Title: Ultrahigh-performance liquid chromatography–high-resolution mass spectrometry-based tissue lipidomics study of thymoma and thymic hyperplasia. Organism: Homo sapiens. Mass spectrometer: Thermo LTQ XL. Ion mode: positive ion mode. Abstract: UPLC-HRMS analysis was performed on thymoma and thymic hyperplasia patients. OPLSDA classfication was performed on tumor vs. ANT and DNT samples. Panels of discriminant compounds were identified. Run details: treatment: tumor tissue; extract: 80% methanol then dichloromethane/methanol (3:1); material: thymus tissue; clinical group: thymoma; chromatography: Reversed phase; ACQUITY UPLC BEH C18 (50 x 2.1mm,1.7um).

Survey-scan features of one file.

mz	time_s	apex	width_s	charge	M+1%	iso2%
786.494	561	1.6e4	7	-	-	-
752.584	562	2.4e4	4	-	-	-
605.506	562	1.8e4	7	-	-	-
836.650	562	1.5e4	11	-	-	-
907.609	562	1.5e4	12	-	-	-
735.546	562	1.4e4	19	-	-	-
812.688	563	5.3e4	19	-	-	-
786.555	563	3.5e4	9	-	-	-
688.197	563	1.7e4	15	-	-	-
412.379	563	1.3e4	9	-	-	-
541.537	563	1.1e4	15	-	-	-
779.567	564	2.3e4	8	-	-	-
811.581	564	1.2e4	9	-	-	-
198.055	564	1.1e4	9	-	-	-
812.669	565	8.4e4	15	1	48	-
813.563	565	3.6e4	16	-	-	-
812.510	565	3.1e4	18	-	-	-
752.522	565	2.4e4	14	-	-	-
627.513	565	1.8e4	35	-	-	-
752.600	565	1.7e4	13	-	-	-
850.572	565	1.5e4	19	-	-	-
198.217	565	1.2e4	11	-	-	-
812.489	566	2.6e4	23	-	-	-
812.472	566	2.5e4	14	-	-	-
429.452	566	2.3e4	8	-	-	-
751.595	566	1.4e4	18	-	-	-
752.588	567	3.6e4	14	1	39	-
799.979	567	2.2e4	13	-	-	-
203.407	567	2.1e4	17	-	-	-
772.577	567	1.8e4	11	-	-	-
767.579	567	1.5e4	22	-	-	-
628.498	567	1.4e4	18	-	-	-
848.650	567	1.3e4	8	-	-	-
812.284	567	1.1e4	9	2	156	-
198.135	568	5.4e4	4	-	-	-
203.157	568	4.1e4	19	-	-	-
753.588	568	2.1e4	11	-	-	-
200.003	568	1.1e4	5	-	-	-
817.576	569	4.1e4	36	1	30	-
813.536	569	3.1e4	11	-	-	-
812.314	569	1.5e4	7	2	69	-
200.002	569	1.3e4	14	-	-	-
812.567	569	9.0e4	10	-	-	-
914.661	569	5.1e4	12	-	-	-
793.569	569	5.0e4	17	-	-	-
812.499	569	3.5e4	8	1	51	-
812.482	569	2.6e4	15	-	-	-
745.619	569	1.6e4	16	-	-	-
618.409	569	1.5e4	8	-	-	-
629.525	569	1.5e4	9	-	-	-
241.568	569	1.3e4	6	-	-	-
813.584	570	7.0e4	6	-	-	-
198.132	570	5.1e4	11	-	-	-
605.511	570	2.6e4	19	-	-	-
787.571	570	2.5e4	9	-	-	-
812.738	570	2.1e4	17	1	78	-
966.264	570	1.7e4	9	-	-	-
811.630	570	1.6e4	13	-	-	-
877.548	570	1.5e4	23	-	-	-
812.873	570	1.3e4	8	-	-	-
812.388	570	1.3e4	12	-	-	-
790.488	570	1.1e4	9	-	-	-
760.552	571	4.4e4	12	1	52	-
199.997	571	3.9e4	17	-	-	-
812.761	571	2.6e4	15	-	-	-
752.530	571	2.5e4	12	1	52	-
744.526	571	2.5e4	12	-	-	-
603.498	571	2.5e4	9	-	-	-
628.505	571	1.7e4	11	-	-	-
791.529	571	1.4e4	13	1	74	-
604.513	572	1.7e4	25	-	-	-
788.631	572	1.5e4	8	-	-	-
734.619	572	1.2e4	6	-	-	-
812.437	572	1.2e4	8	-	-	-
812.558	573	7.2e4	21	-	-	-
915.664	573	2.8e4	14	-	-	-
791.544	573	1.8e4	15	-	-	-
813.521	573	1.2e4	6	-	-	-
812.545	574	7.2e4	31	-	-	-
761.562	574	2.7e4	7	-	-	-
813.692	574	2.6e4	19	-	-	-
605.525	574	2.4e4	11	-	-	-
812.713	574	1.9e4	8	1	71	-
790.627	574	1.6e4	10	-	-	-
812.827	574	1.4e4	5	-	-	-
787.539	574	1.2e4	11	-	-	-
198.135	576	5.3e4	10	-	-	-
605.495	576	1.8e4	15	-	-	-
866.588	576	1.8e4	19	-	-	-
628.518	576	1.3e4	16	-	-	-
760.663	576	1.2e4	6	-	-	-
787.571	576	2.0e4	13	-	-	-
777.608	577	2.1e4	22	-	-	-
768.621	577	2.0e4	4	-	-	-
760.536	577	1.9e4	23	-	-	-
720.651	577	1.9e4	8	-	-	-
768.487	577	1.7e4	14	-	-	-
606.534	577	1.3e4	19	-	-	-
775.623	578	2.4e4	6	-	-	-
780.581	578	2.4e4	20	-	-	-
812.531	578	2.2e4	8	-	-	-
768.501	578	1.5e4	9	-	-	-
790.506	578	1.1e4	7	-	-	-
824.614	579	8.2e4	15	1	57	-
760.621	579	6.0e4	14	1	47	-
720.625	579	4.9e4	12	-	-	-
199.998	579	3.4e4	28	-	-	-
734.548	579	2.5e4	4	-	-	-
603.516	579	1.9e4	24	-	-	-
769.518	579	1.6e4	23	-	-	-
811.644	579	1.4e4	11	-	-	-
847.640	579	1.1e4	5	-	-	-
720.528	580	1.7e4	9	-	-	-
742.573	580	1.6e4	7	-	-	-
760.555	581	5.2e4	15	1	44	-
907.608	581	1.9e4	33	-	-	-
810.566	581	1.8e4	23	-	-	-
746.708	581	1.7e4	7	-	-	-
747.677	581	1.2e4	4	-	-	-
816.573	582	7.7e4	30	-	-	-
747.579	582	5.2e4	12	-	-	-
200.001	582	2.1e4	8	-	-	-
769.605	582	1.3e4	9	-	-	-
746.640	583	1.1e5	5	1	44	19
768.520	583	3.5e4	20	-	-	-
186.654	583	2.5e4	20	-	-	-
746.712	583	2.4e4	9	-	-	-
721.617	583	1.9e4	12	-	-	-
746.496	583	1.9e4	8	-	-	-
605.504	583	1.8e4	13	-	-	-
756.552	583	1.3e4	34	-	-	-
846.635	583	1.3e4	28	-	-	-
825.639	583	1.3e4	25	-	-	-
793.553	583	1.2e4	9	-	-	-
750.615	584	2.4e4	6	-	-	-
966.304	584	1.5e4	12	-	-	-
812.705	584	1.2e4	10	-	-	-
768.601	584	3.2e4	21	-	-	-
786.555	584	1.8e4	8	-	-	-
770.586	584	1.4e4	12	-	-	-
687.574	584	1.1e4	16	-	-	-
769.595	585	2.9e4	14	-	-	-
720.544	585	2.0e4	13	-	-	-
429.470	585	1.8e4	12	-	-	-
837.546	585	1.4e4	36	-	-	-
186.905	585	1.2e4	16	-	-	-
103.131	585	1.2e4	21	-	-	-
746.642	586	8.4e4	12	-	-	-
198.131	586	4.3e4	7	-	-	-
721.565	586	1.9e4	15	-	-	-
241.577	586	1.2e4	7	-	-	-
790.616	586	1.2e4	8	-	-	-
618.432	586	1.2e4	10	-	-	-
746.536	587	2.2e4	20	1	73	-
746.690	587	2.2e4	19	-	-	-
746.723	587	2.1e4	12	-	-	-
784.562	587	1.6e4	17	-	-	-
639.495	587	1.5e4	12	-	-	-
746.546	588	3.6e4	20	1	45	-
746.519	588	1.9e4	22	-	-	-
746.488	588	1.7e4	10	-	-	-
746.736	588	1.3e4	7	-	-	-
605.521	589	1.8e4	5	-	-	-
747.659	589	1.6e4	20	-	-	-
768.607	589	1.3e4	7	-	-	-
786.669	589	1.2e4	19	-	-	-
790.529	590	1.9e4	4	-	-	-
816.557	590	1.6e4	15	-	-	-
746.714	590	1.4e4	7	-	-	-
734.608	590	1.3e4	7	-	-	-
746.458	590	1.2e4	6	-	-	-
762.527	590	1.2e4	34	-	-	-
819.605	590	1.1e4	12	-	-	-
796.663	591	1.8e4	5	-	-	-
655.469	591	1.7e4	14	-	-	-
883.607	591	1.3e4	33	-	-	-
628.507	591	1.1e4	22	-	-	-
198.135	592	3.7e4	15	-	-	-
842.591	592	1.6e4	28	-	-	-
804.589	592	3.0e4	11	1	58	-
200.000	592	2.5e4	8	-	-	-
753.580	593	2.1e4	15	-	-	-
603.500	593	1.6e4	11	-	-	-
764.559	594	4.2e4	13	1	44	-
760.622	594	4.2e4	21	1	44	-
524.539	594	4.0e4	15	1	37	-
747.583	594	3.1e4	9	-	-	-
786.640	594	2.7e4	19	-	-	-
813.549	594	2.5e4	22	-	-	-
734.550	594	2.2e4	8	-	-	-
720.568	594	1.7e4	10	-	-	-
812.685	595	1.9e4	23	-	-	-
776.578	595	1.4e4	8	-	-	-
850.571	596	1.4e4	5	-	-	-
748.633	596	1.3e4	8	-	-	-
775.622	597	1.8e4	22	-	-	-
818.601	597	1.5e4	19	-	-	-
788.626	598	1.8e4	9	-	-	-
384.335	598	1.6e4	10	-	-	-
429.484	598	1.5e4	4	-	-	-
